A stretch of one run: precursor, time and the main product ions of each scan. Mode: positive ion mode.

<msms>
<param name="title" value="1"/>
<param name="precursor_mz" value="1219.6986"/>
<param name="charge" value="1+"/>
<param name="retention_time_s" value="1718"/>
<masses>311.193 410.326 441.356 451.371 546.139 582.276 583.569 597.333 625.562 659.863 834.530 846.310 880.887 891.253 901.345 909.621 910.650 911.696 912.536 925.510 926.833 985.548 1006.745 1040.634 1064.397 1081.884 1119.029 1126.992 1157.764 1159.780 1163.389 1175.965 1185.011 1187.037 1190.478 1201.779</masses>
<heights>7 9 7 12 16 17 33 12 16 10 14 19 11 17 42 11 30 100 23 11 10 17 14 13 29 14 36 8 12 10 15 31 9 16 13 16</heights>
</msms>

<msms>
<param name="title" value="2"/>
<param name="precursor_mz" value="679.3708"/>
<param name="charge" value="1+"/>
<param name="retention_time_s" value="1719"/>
<masses>194.112 234.109 261.184 279.115 291.266 318.275 326.203 333.844 336.346 363.316 366.243 391.281 400.186 461.100 462.308 468.927 503.441 505.384 509.433 523.215 524.404 528.278 549.238 559.288 619.571 621.320 622.445 623.328 633.745 634.498 635.623 651.495 660.629 661.622 662.633</masses>
<heights>4 4 4 7 7 9 7 6 13 6 6 5 7 100 3 5 4 4 4 6 9 4 6 5 12 20 7 17 24 64 4 3 6 16 24</heights>
</msms>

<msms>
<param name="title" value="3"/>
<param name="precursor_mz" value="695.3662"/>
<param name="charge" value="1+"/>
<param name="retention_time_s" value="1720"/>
<masses>175.173 204.913 233.277 234.154 270.738 271.771 299.351 310.265 311.328 337.754 349.193 357.682 358.361 387.235 387.909 416.253 437.033 445.362 445.994 456.523 465.525 474.491 475.374 498.462 503.258 561.289 590.755 600.411 619.627 639.358 654.540 673.077 677.434 678.290 684.061 686.564</masses>
<heights>26 16 37 18 51 21 20 17 76 16 38 18 33 30 28 81 19 41 37 18 30 49 26 17 45 34 20 23 24 31 16 28 19 89 64 100</heights>
</msms>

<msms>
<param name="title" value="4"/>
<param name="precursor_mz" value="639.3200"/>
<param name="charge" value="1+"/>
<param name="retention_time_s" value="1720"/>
<masses>331.134 369.187 377.096 387.198 393.091 394.094 395.096 433.159 526.189 527.191 582.251 583.255 639.319</masses>
<heights>13 3 5 11 4 8 6 18 13 27 23 100 23</heights>
</msms>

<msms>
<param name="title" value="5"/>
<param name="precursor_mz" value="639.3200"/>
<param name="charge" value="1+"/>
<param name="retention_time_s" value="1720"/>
<masses>387.193 433.176 527.249 581.410 582.360 583.270 583.998</masses>
<heights>4 13 4 9 67 100 4</heights>
</msms>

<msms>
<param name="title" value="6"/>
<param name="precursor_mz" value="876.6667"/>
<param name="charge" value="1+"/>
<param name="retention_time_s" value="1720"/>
<masses>199.185 269.195 283.274 347.396 426.362 467.363 475.326 517.246 523.319 551.676 556.415 564.540 575.628 577.580 594.727 602.585 603.669 605.447 610.640 621.357 623.623 633.452 640.397 647.090 675.415 682.425 683.455 734.689 785.777 788.521 821.309 841.634 843.104 845.464 858.839 859.668</masses>
<heights>4 4 11 4 5 4 4 6 6 6 9 4 6 100 7 5 36 6 4 11 4 6 4 6 4 31 4 5 6 6 4 15 8 5 12 78</heights>
</msms>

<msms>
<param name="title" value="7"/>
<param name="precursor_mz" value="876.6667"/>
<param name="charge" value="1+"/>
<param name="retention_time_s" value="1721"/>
<masses>283.265 321.167 473.536 508.396 509.763 543.432 547.186 550.706 551.823 561.738 563.612 565.581 575.530 577.549 579.453 591.385 592.574 603.668 605.035 605.840 621.695 657.962 659.257 662.577 682.484 702.540 713.602 735.905 741.710 814.643 816.732 827.777 841.623 844.544 858.515 859.715</masses>
<heights>11 3 5 6 5 3 5 5 3 4 6 9 4 100 16 5 4 31 6 8 6 6 7 5 64 3 3 5 4 4 5 3 10 9 13 52</heights>
</msms>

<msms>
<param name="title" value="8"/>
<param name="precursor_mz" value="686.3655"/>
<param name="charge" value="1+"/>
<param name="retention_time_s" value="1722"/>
<masses>175.131 237.247 341.079 343.070 356.192 357.107 405.357 407.470 429.284 430.221 431.201 468.263 479.310 480.222 483.787 492.374 496.351 504.299 557.409 561.163 573.458 581.433 623.156 625.685 626.500 629.070 630.457 641.581 642.478 650.545 651.485 655.777 659.328 668.590 669.523 670.579</masses>
<heights>8 5 5 6 6 12 8 7 22 14 40 11 7 6 11 5 17 8 7 6 7 5 15 6 10 8 39 17 5 5 11 9 6 30 100 9</heights>
</msms>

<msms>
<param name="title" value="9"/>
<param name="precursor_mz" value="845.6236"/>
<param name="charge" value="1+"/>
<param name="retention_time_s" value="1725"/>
<masses>280.231 283.324 311.251 365.388 460.942 490.399 525.435 547.811 548.616 550.667 572.695 573.504 574.623 659.434 660.575 682.960 694.345 702.527 720.693 726.534 727.447 739.011 740.722 757.611 785.483 786.969 788.042 789.385 810.171 812.817 813.417 814.359 815.708 827.626 828.602 829.512</masses>
<heights>22 22 20 17 16 14 14 74 22 19 17 22 54 15 23 16 16 17 14 22 19 19 15 14 23 21 17 65 27 24 58 15 17 72 100 71</heights>
</msms>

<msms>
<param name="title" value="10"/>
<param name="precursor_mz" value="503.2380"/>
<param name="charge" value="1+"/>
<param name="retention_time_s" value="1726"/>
<masses>117.011 147.022 165.033 175.017 193.135 210.162 241.065 321.032 347.084 377.096 433.160 447.176 503.236</masses>
<heights>21 42 25 8 5 26 7 93 7 100 9 9 18</heights>
</msms>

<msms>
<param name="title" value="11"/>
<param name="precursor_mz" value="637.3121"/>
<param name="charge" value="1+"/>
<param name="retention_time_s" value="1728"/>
<masses>337.027 393.091 469.122 525.186 581.249 637.312</masses>
<heights>5 15 3 32 100 18</heights>
</msms>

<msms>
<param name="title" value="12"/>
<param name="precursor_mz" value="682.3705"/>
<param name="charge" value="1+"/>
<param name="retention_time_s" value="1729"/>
<masses>206.060 215.085 224.070 256.112 283.149 312.176 371.202 387.199 393.091 402.127 412.229 429.162 430.239 458.189 476.203 525.187 581.249 637.312 682.366</masses>
<heights>27 3 9 16 18 28 23 3 4 8 14 6 23 29 7 11 100 72 11</heights>
</msms>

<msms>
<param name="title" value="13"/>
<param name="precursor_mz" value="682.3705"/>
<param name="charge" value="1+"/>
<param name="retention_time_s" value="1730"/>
<masses>371.184 429.226 430.257 458.198 476.230 637.348 638.053 664.366</masses>
<heights>5 5 11 25 15 100 3 4</heights>
</msms>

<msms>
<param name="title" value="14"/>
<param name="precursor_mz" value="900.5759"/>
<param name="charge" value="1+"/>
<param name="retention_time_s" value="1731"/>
<masses>238.257 397.121 412.183 417.156 453.269 509.166 532.456 541.511 551.631 565.264 599.853 601.605 603.674 621.468 632.504 682.520 731.398 745.917 750.476 844.570 868.608 882.657 883.883</masses>
<heights>3 6 4 3 6 9 9 10 4 30 8 34 15 100 8 7 4 3 4 17 3 4 35</heights>
</msms>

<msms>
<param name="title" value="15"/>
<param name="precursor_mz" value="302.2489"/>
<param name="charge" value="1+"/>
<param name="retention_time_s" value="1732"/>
<masses>158.090 176.108 189.153 205.068 213.128 215.026 218.040 219.202 220.205 232.212 238.817 240.180 243.115 274.245 284.349 285.091</masses>
<heights>21 9 6 22 18 25 8 100 31 15 17 43 36 16 55 77</heights>
</msms>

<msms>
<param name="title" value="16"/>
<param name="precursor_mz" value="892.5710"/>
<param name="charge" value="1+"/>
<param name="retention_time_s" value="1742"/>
<masses>133.087 256.266 283.266 284.270 285.273 393.089 525.186 581.248 637.312</masses>
<heights>4 17 34 27 10 6 16 100 43</heights>
</msms>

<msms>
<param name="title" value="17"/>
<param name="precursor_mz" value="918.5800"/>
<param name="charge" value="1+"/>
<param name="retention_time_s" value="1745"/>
<masses>280.228 583.265 637.301 638.333 639.319</masses>
<heights>5 5 55 80 100</heights>
</msms>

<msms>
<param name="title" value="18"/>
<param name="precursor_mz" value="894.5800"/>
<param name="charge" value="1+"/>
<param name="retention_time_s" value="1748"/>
<masses>582.353 583.228 637.361 638.366 639.340</masses>
<heights>4 4 29 99 100</heights>
</msms>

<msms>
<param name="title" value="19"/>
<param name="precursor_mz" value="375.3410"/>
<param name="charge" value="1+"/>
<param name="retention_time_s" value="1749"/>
<masses>263.047 319.073 357.327 359.297</masses>
<heights>5 100 11 28</heights>
</msms>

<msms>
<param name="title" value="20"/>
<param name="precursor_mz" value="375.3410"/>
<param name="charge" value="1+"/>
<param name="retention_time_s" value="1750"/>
<masses>243.043 263.056 319.107 357.339 358.318 359.339</masses>
<heights>4 4 100 9 4 49</heights>
</msms>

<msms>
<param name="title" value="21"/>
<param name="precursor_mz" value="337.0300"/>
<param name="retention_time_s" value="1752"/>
<masses>83.059 141.036 150.982 157.047 159.003 162.968 174.991 181.064 184.963 187.051 211.008 221.053 227.024 239.007 254.999 257.052 267.061 306.959 319.307</masses>
<heights>66 54 13 3 34 100 31 10 4 7 10 17 27 43 30 7 4 18 15</heights>
</msms>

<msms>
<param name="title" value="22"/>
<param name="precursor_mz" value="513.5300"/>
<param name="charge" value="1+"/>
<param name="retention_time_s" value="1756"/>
<masses>256.207 257.218 258.206 457.186</masses>
<heights>51 100 58 3</heights>
</msms>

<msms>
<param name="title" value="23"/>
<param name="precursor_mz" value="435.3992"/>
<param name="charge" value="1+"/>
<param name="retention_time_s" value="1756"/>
<masses>154.148 171.133 400.423 417.489 418.437</masses>
<heights>45 100 4 8 78</heights>
</msms>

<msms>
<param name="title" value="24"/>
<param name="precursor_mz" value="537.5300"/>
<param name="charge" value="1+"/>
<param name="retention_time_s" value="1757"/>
<masses>256.284 257.248 265.302 280.288 281.303 282.259</masses>
<heights>44 7 4 9 25 100</heights>
</msms>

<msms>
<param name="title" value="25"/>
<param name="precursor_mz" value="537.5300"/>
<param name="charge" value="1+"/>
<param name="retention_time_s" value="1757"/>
<masses>256.260 280.275 281.241 282.259 519.479 520.234</masses>
<heights>38 10 24 100 4 5</heights>
</msms>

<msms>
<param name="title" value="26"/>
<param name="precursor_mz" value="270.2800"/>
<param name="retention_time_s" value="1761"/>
<masses>158.138 215.255 216.244 252.231 253.196</masses>
<heights>100 23 11 10 9</heights>
</msms>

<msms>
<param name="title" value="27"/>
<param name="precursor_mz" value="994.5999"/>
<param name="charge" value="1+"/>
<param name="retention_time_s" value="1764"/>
<masses>100.978 155.832 201.174 253.944 261.299 287.746 350.180 355.428 364.246 381.813 460.463 525.171 649.109 871.314 986.586</masses>
<heights>55 60 58 66 72 64 70 54 63 54 59 100 54 83 63</heights>
</msms>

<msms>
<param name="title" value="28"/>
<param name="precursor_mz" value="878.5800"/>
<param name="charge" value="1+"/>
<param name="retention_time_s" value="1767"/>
<masses>399.324 565.611 577.637 578.705 579.710 604.727 605.702 621.432 622.394 623.459 751.016 823.400 836.431 860.927 861.714</masses>
<heights>3 4 4 7 14 4 13 18 100 94 4 3 4 5 9</heights>
</msms>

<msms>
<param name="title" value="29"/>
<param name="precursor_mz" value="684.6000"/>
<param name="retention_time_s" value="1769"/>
<masses>256.175 341.132 355.256 383.414 399.391 411.325 429.274 442.308 443.236 484.374 485.297 497.592 498.293 499.266 553.460 554.473 555.321 598.779 628.302 638.424 639.346 649.294 666.578 667.589</masses>
<heights>26 3 5 3 5 10 100 13 18 4 3 7 23 48 3 16 33 4 4 15 98 3 5 15</heights>
</msms>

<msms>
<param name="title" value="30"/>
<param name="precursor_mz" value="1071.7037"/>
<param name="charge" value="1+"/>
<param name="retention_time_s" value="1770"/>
<masses>331.185 462.349 476.214 506.392 572.150 637.262 637.957 643.537 652.409 655.410 659.296 683.315 698.797 703.370 753.235 754.376 773.502 774.569 790.411 792.319 808.099 809.220 817.384 833.837 864.361 900.367 939.707 964.525 976.393 982.459 990.802 1027.995 1035.899 1036.524 1039.587 1054.614</masses>
<heights>17 17 15 30 15 38 17 76 26 29 47 19 18 20 17 24 25 29 100 24 12 12 25 21 19 26 23 15 19 23 13 20 23 33 19 33</heights>
</msms>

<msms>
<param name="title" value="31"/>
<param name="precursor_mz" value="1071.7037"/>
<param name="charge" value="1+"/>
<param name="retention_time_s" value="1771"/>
<masses>435.355 476.424 598.081 606.513 614.423 632.747 643.150 654.517 656.633 659.422 691.182 699.581 705.710 744.109 752.596 753.877 783.530 790.664 793.825 864.480 867.501 869.881 872.850 893.409 903.020 916.272 977.280 992.557 1000.646 1015.936 1018.749 1028.285 1029.096 1049.704 1053.738 1054.706</masses>
<heights>26 32 20 16 38 50 14 29 63 20 57 22 12 51 20 84 25 100 26 19 21 57 52 41 36 15 58 46 42 59 40 66 16 26 75 39</heights>
</msms>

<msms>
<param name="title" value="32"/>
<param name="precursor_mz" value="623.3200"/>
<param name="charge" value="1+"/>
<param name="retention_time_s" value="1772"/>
<masses>215.115 241.113 244.965 271.214 272.205 279.057 280.102 295.103 296.186 297.074 320.986 335.110 336.243 337.241 351.228 352.202 353.182 354.204 355.173 377.131 378.066 417.190 433.160 434.170 435.169 453.084 454.154 455.167 509.250 510.258 511.222 565.295 566.264 567.248 568.036 623.320</masses>
<heights>2 3 3 4 4 3 4 4 3 2 4 2 5 4 3 5 13 16 4 7 9 9 44 74 20 4 6 3 6 18 17 7 49 57 2 100</heights>
</msms>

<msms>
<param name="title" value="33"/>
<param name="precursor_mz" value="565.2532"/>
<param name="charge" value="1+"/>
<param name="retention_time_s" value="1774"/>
<masses>120.983 147.118 158.938 159.082 175.019 179.050 193.044 213.166 215.145 219.176 223.054 241.064 243.176 250.191 258.717 271.208 279.117 281.299 282.282 297.128 299.309 310.314 327.200 327.340 328.205 335.180 359.337 377.095 397.066 452.097 453.129 466.524 508.156 509.136 509.196 565.258</masses>
<heights>3 3 2 7 2 2 3 4 22 3 24 7 3 1 2 31 29 2 10 45 7 9 9 5 2 15 2 15 5 2 21 2 4 5 39 100</heights>
</msms>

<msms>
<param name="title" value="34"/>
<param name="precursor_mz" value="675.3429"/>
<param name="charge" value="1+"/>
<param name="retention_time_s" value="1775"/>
<masses>507.154 563.217 619.280</masses>
<heights>18 100 18</heights>
</msms>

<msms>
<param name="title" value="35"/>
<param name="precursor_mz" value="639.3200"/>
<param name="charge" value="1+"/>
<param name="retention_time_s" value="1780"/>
<masses>331.134 377.095 387.197 393.091 394.094 395.096 433.158 526.189 527.192 582.252 583.255 639.318</masses>
<heights>8 3 6 5 6 6 10 15 24 31 100 21</heights>
</msms>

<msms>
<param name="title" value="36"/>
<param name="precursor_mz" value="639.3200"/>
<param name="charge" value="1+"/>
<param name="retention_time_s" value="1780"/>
<masses>433.177 526.250 527.246 581.352 582.372 583.259 583.896</masses>
<heights>9 4 3 12 100 100 4</heights>
</msms>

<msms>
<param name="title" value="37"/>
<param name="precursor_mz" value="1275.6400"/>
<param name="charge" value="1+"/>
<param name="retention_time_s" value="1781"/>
<masses>469.313 525.351 526.230 527.243 581.387 582.318 583.296 637.345 638.350 639.367</masses>
<heights>3 11 15 6 34 43 16 57 100 53</heights>
</msms>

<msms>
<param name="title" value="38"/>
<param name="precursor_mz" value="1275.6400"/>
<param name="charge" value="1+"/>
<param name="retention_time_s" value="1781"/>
<masses>525.289 526.279 527.236 581.245 582.377 583.392 637.429 638.333 639.409</masses>
<heights>15 19 3 32 36 24 52 100 49</heights>
</msms>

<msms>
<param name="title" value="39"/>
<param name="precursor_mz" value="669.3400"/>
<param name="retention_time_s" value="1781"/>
<masses>181.028 283.112 313.123 331.134 369.186 377.095 387.197 433.159 527.200 557.212 583.265 613.275 639.327 640.332 669.338</masses>
<heights>5 4 10 27 66 24 62 100 6 21 41 74 73 7 81</heights>
</msms>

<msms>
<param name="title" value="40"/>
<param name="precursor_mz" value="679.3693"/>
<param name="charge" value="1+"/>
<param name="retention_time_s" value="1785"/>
<masses>145.972 155.012 184.075 298.812 335.022 353.191 413.031 468.989 565.261 621.317</masses>
<heights>3 3 25 4 3 13 4 3 9 100</heights>
</msms>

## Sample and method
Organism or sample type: Mus musculus
MS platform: LTQ Orbitrap Velos
Preparation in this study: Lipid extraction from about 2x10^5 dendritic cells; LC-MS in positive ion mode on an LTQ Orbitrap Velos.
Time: 4 h
Method: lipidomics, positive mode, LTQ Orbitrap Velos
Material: dendritic cells
Treatment: mock inoculum
Data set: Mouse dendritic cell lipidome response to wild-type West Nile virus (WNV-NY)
